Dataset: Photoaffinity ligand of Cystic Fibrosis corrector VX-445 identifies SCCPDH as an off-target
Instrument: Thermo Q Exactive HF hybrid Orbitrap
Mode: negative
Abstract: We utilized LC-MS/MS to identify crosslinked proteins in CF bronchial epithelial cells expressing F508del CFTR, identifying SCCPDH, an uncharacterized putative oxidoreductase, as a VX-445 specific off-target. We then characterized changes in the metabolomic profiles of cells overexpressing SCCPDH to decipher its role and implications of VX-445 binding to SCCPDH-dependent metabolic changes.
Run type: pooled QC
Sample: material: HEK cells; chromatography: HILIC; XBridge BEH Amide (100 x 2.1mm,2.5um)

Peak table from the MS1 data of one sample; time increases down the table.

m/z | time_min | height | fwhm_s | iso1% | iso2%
89.024 | 21.83 | 1.2e5 | 9 | - | -
78.959 | 21.84 | 6.6e4 | 8 | - | -
132.867 | 21.90 | 1.9e5 | 19 | - | -
104.025 | 21.90 | 4.2e4 | 233 | - | -
95.025 | 21.90 | 3.5e4 | 228 | - | -
96.970 | 21.90 | 1.8e5 | 4 | - | -
90.010 | 21.92 | 5.5e4 | 15 | - | -
132.867 | 21.95 | 1.7e5 | 1 | - | -
96.970 | 21.95 | 1.8e5 | 2 | - | -
78.959 | 21.96 | 6.5e4 | 9 | - | -
132.867 | 21.96 | 1.7e5 | 3 | - | -
96.969 | 21.97 | 1.8e5 | 1 | - | -
96.970 | 22.01 | 1.7e5 | 1 | - | -
96.970 | 22.02 | 1.8e5 | 4 | - | -
106.041 | 22.04 | 8.3e4 | 2 | - | -
132.867 | 22.07 | 1.7e5 | 6 | - | -
96.970 | 22.10 | 1.7e5 | 3 | - | -
89.024 | 22.12 | 1.2e5 | 2 | - | -
91.030 | 22.12 | 3.2e4 | 17 | - | -
89.024 | 22.15 | 1.1e5 | 1 | 4 | -
96.970 | 22.15 | 1.8e5 | 12 | - | -
132.867 | 22.16 | 1.7e5 | 12 | - | -
146.938 | 22.16 | 5.2e4 | 312 | - | -
89.024 | 22.17 | 1.1e5 | 5 | - | -
78.959 | 22.20 | 6.6e4 | 202 | - | -
89.024 | 22.27 | 1.1e5 | 2 | - | -
91.030 | 22.32 | 3.3e4 | 263 | - | -
132.867 | 22.36 | 1.8e5 | 8 | - | -
89.024 | 22.36 | 1.1e5 | 9 | - | -
106.041 | 22.38 | 1.1e5 | 1 | - | -
96.970 | 22.39 | 1.8e5 | 2 | - | -
90.010 | 22.40 | 5.3e4 | 57 | - | -
96.970 | 22.41 | 1.6e5 | 1 | - | -
89.024 | 22.43 | 1.1e5 | 2 | - | -
96.969 | 22.46 | 1.7e5 | 1 | - | -
132.867 | 22.46 | 1.6e5 | 2 | - | -
89.024 | 22.47 | 1.1e5 | 4 | - | -
96.970 | 22.47 | 1.7e5 | 5 | - | -
107.025 | 22.48 | 5.1e4 | 205 | - | -
132.867 | 22.48 | 1.7e5 | 4 | - | -
89.024 | 22.55 | 1.1e5 | 4 | - | -
96.970 | 22.56 | 1.7e5 | 3 | - | -
106.041 | 22.57 | 1.0e5 | 1 | - | -
106.041 | 22.64 | 2.1e5 | 1 | - | -
109.040 | 22.64 | 5.2e4 | 301 | - | -
132.867 | 22.65 | 1.7e5 | 3 | - | -
96.970 | 22.65 | 1.7e5 | 4 | - | -
106.041 | 22.65 | 6.2e4 | 1 | - | -
96.969 | 22.67 | 1.6e5 | 1 | - | -
132.867 | 22.71 | 1.8e5 | 11 | - | -
89.024 | 22.71 | 1.1e5 | 7 | - | -
89.024 | 22.79 | 1.1e5 | 1 | - | -
89.024 | 22.82 | 1.1e5 | 2 | - | -
96.970 | 22.82 | 1.7e5 | 13 | - | -
164.956 | 22.86 | 4.3e4 | 876 | - | -
132.867 | 22.88 | 1.7e5 | 1 | - | -
89.024 | 22.92 | 1.1e5 | 18 | - | -
96.970 | 22.96 | 1.6e5 | 2 | - | -
96.970 | 23.00 | 1.5e5 | 2 | - | -
132.867 | 23.03 | 1.8e5 | 12 | - | -
132.867 | 23.17 | 1.7e5 | 6 | - | -
96.969 | 23.21 | 1.6e5 | 6 | - | -
106.041 | 23.24 | 1.1e5 | 2 | - | -
90.010 | 23.31 | 4.9e4 | 192 | - | -
132.867 | 23.32 | 1.8e5 | 15 | - | -
89.024 | 23.37 | 1.2e5 | 11 | - | -
96.969 | 23.39 | 1.5e5 | 2 | - | -
96.969 | 23.43 | 1.5e5 | 6 | - | -
89.024 | 23.47 | 1.1e5 | 16 | - | -
132.867 | 23.50 | 1.7e5 | 8 | - | -
132.867 | 23.59 | 1.6e5 | 2 | - | -
96.969 | 23.61 | 1.5e5 | 14 | - | -
106.041 | 23.75 | 1.2e5 | 1 | - | -
89.024 | 23.80 | 1.1e5 | 11 | - | -
96.969 | 23.82 | 1.4e5 | 4 | - | -
106.040 | 23.84 | 1.3e5 | 1 | - | -
106.040 | 23.89 | 1.2e5 | 1 | - | -
96.969 | 23.92 | 1.4e5 | 2 | - | -
96.969 | 23.96 | 1.4e5 | 2 | - | -
96.969 | 23.99 | 1.4e5 | 2 | - | -
106.040 | 23.99 | 1.2e5 | 2 | - | -
106.040 | 24.02 | 1.5e5 | 1 | 4 | -
132.867 | 24.02 | 1.7e5 | 6 | - | -
96.969 | 24.02 | 1.4e5 | 1 | - | -
89.024 | 24.03 | 1.1e5 | 14 | - | -
96.969 | 24.05 | 1.4e5 | 10 | - | -
89.024 | 24.11 | 1.1e5 | 4 | - | -
89.024 | 24.17 | 1.1e5 | 8 | - | -
89.024 | 24.32 | 1.1e5 | 5 | - | -
89.024 | 24.37 | 1.1e5 | 2 | 4 | -
106.041 | 24.37 | 1.1e5 | 1 | - | -
96.970 | 24.38 | 1.3e5 | 1 | - | -
96.970 | 24.44 | 1.3e5 | 9 | - | -
106.040 | 24.57 | 1.6e5 | 1 | - | -
89.024 | 24.59 | 1.1e5 | 5 | - | -
132.867 | 24.63 | 1.6e5 | 5 | - | -
106.041 | 24.68 | 2.0e5 | 1 | - | -
96.970 | 24.69 | 1.2e5 | 2 | - | -
96.969 | 24.78 | 1.3e5 | 5 | - | -
96.969 | 24.82 | 1.3e5 | 5 | - | -
96.970 | 24.89 | 1.2e5 | 9 | - | -
89.024 | 24.93 | 1.1e5 | 14 | - | -
89.024 | 24.97 | 1.1e5 | 3 | - | -
132.867 | 25.01 | 1.6e5 | 21 | - | -
89.024 | 25.01 | 9.7e4 | 1 | - | -
106.041 | 25.01 | 1.2e5 | 2 | 6 | -
89.024 | 25.05 | 1.1e5 | 4 | - | -
132.867 | 25.05 | 1.6e5 | 127 | - | -
96.970 | 25.08 | 1.2e5 | 5 | - | -
106.041 | 25.11 | 1.4e5 | 1 | - | -
96.970 | 25.16 | 1.2e5 | 20 | - | -
106.041 | 25.19 | 2.1e5 | 1 | - | -
106.041 | 25.33 | 1.2e5 | 1 | - | -
96.970 | 25.49 | 1.1e5 | 13 | - | -
106.041 | 25.50 | 2.1e5 | 1 | - | -
106.041 | 25.52 | 1.6e5 | 1 | - | -
106.041 | 25.66 | 1.7e5 | 1 | 5 | -
96.970 | 25.69 | 9.7e4 | 2 | - | -
96.970 | 25.74 | 1.0e5 | 4 | - | -
106.041 | 25.76 | 1.4e5 | 1 | - | -
106.041 | 25.77 | 1.6e5 | 1 | 7 | -
106.040 | 25.82 | 2.2e5 | 1 | - | -
96.970 | 25.82 | 9.6e4 | 6 | - | -
106.040 | 25.95 | 1.6e5 | 1 | - | -
106.041 | 26.03 | 1.4e5 | 1 | - | -
106.040 | 26.04 | 1.5e5 | 1 | - | -
106.041 | 26.15 | 1.8e5 | 2 | 5 | -
106.041 | 26.17 | 1.5e5 | 1 | - | -
106.040 | 26.21 | 1.6e5 | 2 | - | -
96.970 | 26.22 | 9.2e4 | 110 | - | -
106.040 | 26.24 | 1.0e5 | 1 | 7 | -
106.040 | 26.29 | 1.1e5 | 1 | - | -
106.041 | 26.36 | 1.2e5 | 2 | - | -
106.041 | 26.40 | 1.1e5 | 2 | - | -
106.040 | 26.52 | 1.8e5 | 2 | - | -
106.040 | 26.77 | 1.3e5 | 1 | - | -
106.041 | 26.80 | 1.3e5 | 1 | - | -
106.041 | 26.97 | 1.7e5 | 1 | - | -
106.040 | 27.03 | 1.4e5 | 2 | - | -
106.040 | 27.07 | 2.1e5 | 1 | - | -
106.041 | 27.13 | 1.0e5 | 1 | - | -
106.041 | 27.15 | 1.2e5 | 1 | - | -
106.041 | 27.28 | 2.2e5 | 1 | - | -
106.040 | 27.33 | 1.8e5 | 1 | - | -
106.041 | 27.38 | 2.0e5 | 1 | - | -
106.041 | 27.54 | 2.0e5 | 1 | - | -
106.041 | 27.62 | 2.1e5 | 1 | - | -
106.041 | 27.70 | 1.5e5 | 1 | - | -
106.041 | 27.77 | 1.5e5 | 1 | - | -
106.040 | 27.80 | 1.8e5 | 1 | - | -
106.040 | 27.84 | 1.7e5 | 1 | - | -
106.041 | 27.94 | 1.5e5 | 1 | - | -
106.041 | 27.96 | 9.8e4 | 1 | - | -
106.041 | 27.97 | 1.8e5 | 1 | - | -
106.041 | 28.13 | 1.7e5 | 1 | - | -
106.041 | 28.32 | 2.3e5 | 1 | - | -
106.041 | 28.40 | 2.1e5 | 1 | - | -
106.040 | 28.52 | 2.3e5 | 1 | - | -
106.040 | 28.60 | 1.5e5 | 1 | - | -
106.041 | 28.66 | 1.4e5 | 1 | - | -
106.041 | 28.72 | 2.2e5 | 1 | - | -
106.040 | 28.77 | 1.4e5 | 1 | - | -
106.041 | 28.81 | 2.0e5 | 1 | 8 | -
106.041 | 28.87 | 1.4e5 | 1 | - | -
106.041 | 28.89 | 1.4e5 | 1 | - | -
106.041 | 28.94 | 1.7e5 | 1 | - | -
106.041 | 28.97 | 1.3e5 | 1 | - | -
106.040 | 29.00 | 1.4e5 | 1 | - | -
106.040 | 29.16 | 1.5e5 | 1 | 6 | -
106.041 | 29.25 | 1.7e5 | 1 | - | -
106.040 | 29.27 | 1.5e5 | 1 | - | -
107.036 | 29.32 | 3.6e4 | 1 | - | -
106.041 | 29.37 | 1.2e5 | 1 | - | -
106.041 | 29.41 | 1.0e5 | 1 | - | -
83.025 | 29.48 | 3.3e4 | 1 | - | -
106.040 | 29.56 | 1.5e5 | 1 | - | -
106.041 | 29.59 | 2.0e5 | 1 | - | -
106.041 | 29.64 | 1.6e5 | 1 | - | -
106.041 | 29.72 | 2.1e5 | 1 | - | -
106.041 | 29.78 | 1.4e5 | 1 | - | -
106.041 | 29.79 | 2.1e5 | 1 | - | -
106.041 | 29.80 | 1.4e5 | 1 | - | -
106.041 | 29.82 | 1.7e5 | 1 | - | -
106.040 | 29.85 | 2.1e5 | 1 | - | -
106.040 | 29.92 | 2.2e5 | 1 | - | -
